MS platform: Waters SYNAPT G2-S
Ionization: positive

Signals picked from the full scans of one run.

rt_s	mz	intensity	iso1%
714	337.992	4.1e2	-
715	238.018	5.3e2	-
715	257.190	5.1e2	-
716	280.111	4.2e2	-
716	161.048	6.6e2	-
716	833.205	5.1e2	-
717	427.064	6.5e2	-
717	760.183	5.9e2	-
717	384.251	8.5e2	25
717	427.292	5.5e2	-
717	156.958	4.6e2	-
717	386.310	3.9e2	-
717	101.004	6.3e2	-
717	343.770	3.9e2	-
717	107.015	5.0e2	-
717	79.054	7.3e2	-
718	364.791	5.6e2	-
718	832.208	4.5e2	-
719	132.015	5.5e2	-
719	378.945	3.8e2	-
720	364.176	6.0e2	-
720	238.017	5.0e2	-
720	198.967	3.9e2	-
720	269.108	7.6e2	-
720	427.060	5.4e2	30
720	238.104	4.4e2	-
721	178.055	5.7e2	-
721	321.234	3.9e2	-
721	313.029	3.8e2	-
722	411.095	5.4e2	-
722	385.795	3.9e2	-
722	686.175	3.8e2	-
723	62.991	4.4e2	-
723	161.047	5.8e2	-
723	263.051	4.8e2	-
723	239.016	4.6e2	-
723	318.981	4.4e2	31
723	278.711	5.1e2	-
723	758.185	8.3e2	-
723	238.020	4.8e2	-
723	442.159	4.6e2	-
723	137.005	4.6e2	-
724	470.328	5.3e2	27
724	176.069	4.6e2	-
724	384.245	4.4e2	-
724	407.313	4.9e2	-
724	686.167	4.5e2	-
724	834.203	3.8e2	-
725	117.999	4.2e2	-
725	384.248	6.9e2	-
725	367.224	5.2e2	-
728	833.201	4.5e2	-
728	409.046	4.1e2	-
729	514.513	4.5e2	52
729	136.009	7.1e2	-
729	321.236	4.2e2	32
730	342.755	5.9e2	-
730	347.167	4.9e2	-
730	319.318	3.8e2	-
730	136.011	6.7e2	-
730	89.005	3.7e2	-
731	361.352	5.0e2	-
731	760.177	4.1e2	-
731	276.278	3.8e2	-
732	610.157	5.7e2	-
732	238.017	5.4e2	-
732	321.234	4.0e2	-
732	470.332	4.5e2	-
733	161.049	5.2e2	-
733	278.710	4.8e2	-
733	350.102	4.6e2	-
734	385.795	5.8e2	-
734	251.017	7.1e2	-
734	760.186	6.9e2	42
734	318.983	5.0e2	-
735	367.223	6.8e2	-
735	233.077	5.8e2	-
735	280.112	4.6e2	-
735	427.056	4.5e2	-
735	610.152	4.5e2	-
735	156.958	4.0e2	-
737	384.252	4.2e2	-
737	334.326	4.5e2	-
737	341.747	4.0e2	-
737	832.204	5.0e2	-
737	262.054	8.4e2	-
737	178.056	5.7e2	-
737	161.048	8.3e2	-
737	364.276	5.0e2	47
737	364.176	4.8e2	-
738	410.264	3.8e2	-
738	236.054	8.0e2	-
738	117.997	5.1e2	-
739	367.227	4.1e2	-
739	685.171	5.9e2	-
739	687.166	4.2e2	-
739	137.005	5.1e2	-
743	257.190	6.8e2	-
745	759.183	5.4e2	-
745	407.312	4.5e2	-
745	156.959	4.3e2	-
745	311.037	4.0e2	-
745	236.056	7.7e2	-
745	410.262	5.0e2	-
745	239.014	4.9e2	-
745	458.454	4.6e2	-
745	131.050	3.9e2	-
745	612.158	3.8e2	-
745	145.028	4.2e2	-
746	384.248	6.6e2	-
747	132.016	5.5e2	-
747	322.167	3.9e2	-
747	194.972	4.9e2	-
748	610.157	7.9e2	-
748	684.173	7.5e2	-
748	321.751	6.6e2	-
748	342.755	4.3e2	-
748	156.958	4.3e2	-
748	833.204	4.1e2	-
748	685.171	7.2e2	71
748	321.234	6.0e2	-
749	337.088	5.3e2	-
749	238.019	5.7e2	-
749	364.274	4.9e2	-
749	685.173	7.4e2	-
749	176.069	5.5e2	-
750	255.027	6.0e2	-
750	341.206	5.7e2	-
750	347.166	4.3e2	-
750	132.012	4.9e2	-
750	281.144	5.4e2	-
750	832.198	4.3e2	-
750	686.175	4.6e2	-
750	236.055	8.6e2	-
751	410.260	4.3e2	-
751	364.788	5.0e2	-
751	337.088	7.9e2	-
751	685.167	5.2e2	-
752	759.188	6.2e2	-
752	299.715	4.1e2	-
755	760.185	5.1e2	-
755	442.161	4.0e2	-
755	163.039	4.1e2	-
756	376.947	4.7e2	-
757	300.230	6.3e2	-
757	686.176	4.4e2	-
758	337.993	4.2e2	-
758	238.017	5.4e2	-
759	685.177	5.9e2	-
759	342.753	5.7e2	35
759	173.059	6.2e2	-
759	178.056	5.6e2	-
759	611.155	3.9e2	-
759	338.989	3.7e2	-
760	161.049	5.8e2	-
760	367.222	4.8e2	-
760	385.794	4.6e2	-
760	758.185	8.1e2	-
760	470.328	5.3e2	-
760	364.274	7.2e2	-
760	251.019	5.0e2	-
760	427.291	4.3e2	-
760	759.189	6.0e2	-
760	280.111	3.8e2	-
761	117.999	4.1e2	-
761	300.228	3.9e2	-
761	685.168	5.9e2	-
762	192.070	4.3e2	-
762	107.015	5.7e2	-
762	376.950	4.4e2	-
762	364.175	4.0e2	-
762	132.013	3.9e2	-
763	295.122	6.2e2	-
763	458.452	4.6e2	-
764	257.190	4.2e2	-
764	427.288	7.1e2	-
764	367.224	6.0e2	-
764	364.273	4.5e2	-
764	79.054	4.4e2	-
764	300.731	4.3e2	-
764	343.269	4.4e2	-
764	338.162	3.9e2	-
764	442.162	3.8e2	-
765	136.011	5.9e2	-
765	385.794	5.1e2	-
765	321.745	3.8e2	-
765	611.155	3.9e2	-
765	418.053	4.0e2	-
770	612.156	4.0e2	-
770	161.048	7.3e2	-
770	279.131	5.7e2	-
770	832.199	3.7e2	-
770	251.018	6.4e2	-
770	281.144	6.0e2	-
770	239.015	4.4e2	-
770	354.157	8.5e2	-
771	470.328	6.4e2	-
771	760.184	4.2e2	-
772	759.188	6.2e2	-
772	321.232	4.4e2	-
773	364.791	4.2e2	-
773	337.079	4.4e2	-
774	236.056	8.1e2	-
774	137.005	5.2e2	-
774	280.111	3.8e2	-
775	685.172	6.2e2	-
775	278.711	5.0e2	-
775	257.190	4.3e2	-
775	161.060	3.9e2	-
775	192.070	3.9e2	-
775	361.352	5.5e2	-
776	156.958	3.9e2	-
776	343.269	5.1e2	-
777	133.010	4.5e2	-
777	106.978	3.8e2	-
777	610.162	5.2e2	-
777	832.204	4.1e2	38
778	194.972	7.2e2	-
778	442.160	4.5e2	-
778	136.011	7.0e2	-
778	342.755	4.3e2	-
782	343.255	3.8e2	-
782	684.164	5.5e2	-
784	300.231	6.0e2	29
784	98.974	8.4e2	-
784	318.981	4.6e2	45
784	475.020	4.0e2	-
784	163.038	6.8e2	-
784	150.024	5.8e2	-
785	347.169	4.1e2	-
785	407.311	5.6e2	-
785	192.070	4.3e2	-
785	136.011	7.8e2	-
785	427.289	7.0e2	-
786	62.990	5.3e2	-
786	230.098	7.6e2	-
786	686.168	4.5e2	-
786	442.160	3.9e2	-
786	255.129	7.6e2	-
787	384.248	6.5e2	-
787	233.077	5.6e2	-
787	321.752	5.0e2	-
788	321.233	3.7e2	-
790	194.973	5.3e2	-
790	347.167	4.4e2	-
790	685.176	3.9e2	-
790	137.005	5.9e2	-
790	470.329	5.3e2	-
791	117.999	3.7e2	-
791	417.054	4.5e2	-
795	219.008	6.4e2	-
795	132.017	4.0e2	-
796	334.325	3.9e2	-
796	299.714	3.8e2	-
796	367.222	5.2e2	-
796	194.972	5.7e2	-
797	136.008	7.1e2	-
797	364.274	5.7e2	-
797	318.982	5.6e2	-
797	300.228	5.5e2	-
797	686.168	3.9e2	-
797	173.059	5.5e2	-
797	239.016	5.2e2	-
797	281.145	4.8e2	-
797	384.252	4.8e2	-
798	238.019	5.2e2	-
798	255.130	7.2e2	-
800	324.186	5.7e2	-
800	178.055	5.1e2	-
800	364.789	4.1e2	-
800	385.794	4.1e2	-
801	470.326	3.8e2	-
801	384.248	6.6e2	-
801	132.014	6.1e2	-
801	376.949	4.4e2	-
801	470.330	3.9e2	-
802	161.048	7.4e2	-
802	321.233	4.2e2	-
802	407.314	4.2e2	-
803	136.008	6.6e2	-
803	269.105	4.4e2	-
804	281.147	5.0e2	-
804	337.080	6.5e2	-
804	192.070	4.1e2	-
804	219.007	6.7e2	-
804	611.155	4.6e2	-
804	321.234	6.6e2	-
804	281.142	5.1e2	-
804	257.191	4.2e2	-
805	295.121	5.9e2	-
805	343.267	4.7e2	38
806	470.326	5.3e2	-
808	251.020	5.2e2	-
808	611.158	4.9e2	-
808	298.170	6.0e2	-
808	62.990	4.8e2	-
809	161.050	4.9e2	-
809	337.080	5.0e2	-
811	163.038	5.9e2	-
811	178.053	4.1e2	-
811	117.999	5.5e2	-
811	343.272	3.8e2	-
811	760.184	4.4e2	-
811	410.263	4.2e2	-
811	385.795	4.1e2	43
811	427.291	5.5e2	-
812	300.230	3.8e2	-
813	230.099	7.5e2	-
813	610.159	5.9e2	-
813	321.750	5.2e2	-
814	759.185	5.2e2	68
814	178.056	6.1e2	-
814	427.289	5.7e2	42
814	470.329	4.6e2	-
814	342.754	4.4e2	59
814	179.048	3.9e2	-
814	442.161	5.9e2	-
814	173.059	5.6e2	-
814	156.958	4.5e2	-
814	131.050	4.2e2	-
815	384.251	6.4e2	-
815	536.140	4.0e2	-
816	759.189	4.5e2	-
816	685.179	4.1e2	-
816	263.051	4.0e2	-
816	758.185	7.3e2	-
816	364.176	4.3e2	-
817	136.011	7.7e2	-
817	832.203	4.2e2	-
817	384.250	6.4e2	-
817	262.057	5.2e2	-
817	219.008	6.2e2	-
817	145.028	3.9e2	-
818	278.710	4.6e2	-
818	435.060	4.5e2	-
818	238.016	4.2e2	-
818	236.056	6.9e2	-
818	376.951	5.6e2	-
818	300.232	4.5e2	44
818	280.111	4.5e2	-
819	361.079	6.3e2	-
819	297.135	6.4e2	-
819	686.163	3.8e2	-
823	337.090	6.9e2	-
823	192.070	3.9e2	-
824	444.038	3.9e2	-
824	321.232	4.0e2	-
825	448.033	4.1e2	-
825	499.032	5.1e2	-
825	686.171	4.6e2	-
825	233.077	4.4e2	-
825	136.009	8.3e2	-
826	300.230	6.0e2	26
826	364.789	4.6e2	-
826	343.271	4.3e2	-
826	230.100	6.5e2	-
826	134.025	4.3e2	-
826	361.352	4.2e2	-
826	513.368	4.0e2	-
826	281.143	5.9e2	-
826	239.015	5.3e2	-
826	136.011	7.5e2	-
826	279.129	4.3e2	-
826	347.169	4.2e2	-
827	173.059	5.3e2	-
827	107.014	5.3e2	-
827	361.081	8.6e2	-
827	337.993	5.1e2	-
827	118.002	4.0e2	-
827	470.334	4.0e2	-
827	364.274	5.6e2	-
827	321.751	5.0e2	-
828	337.092	3.9e2	-
828	262.054	8.5e2	-
828	178.054	7.4e2	-
828	367.225	6.1e2	-
828	342.755	5.4e2	41
828	163.039	5.4e2	-
828	321.234	3.7e2	-
828	238.018	6.6e2	-
828	470.328	4.6e2	-
828	410.265	4.4e2	-
828	161.058	3.8e2	-
828	117.999	3.7e2	-
829	194.973	7.0e2	-
829	458.452	4.0e2	-
831	136.009	7.5e2	-
831	255.129	7.3e2	-
831	150.025	4.3e2	-
831	514.514	4.1e2	-
831	178.054	6.2e2	-
832	685.171	5.9e2	-
832	300.231	5.5e2	-
832	79.054	5.1e2	-
832	161.047	7.5e2	-
832	427.288	7.4e2	40
832	444.040	4.0e2	-
833	299.716	4.2e2	-
836	442.160	4.5e2	-
837	610.156	7.4e2	-
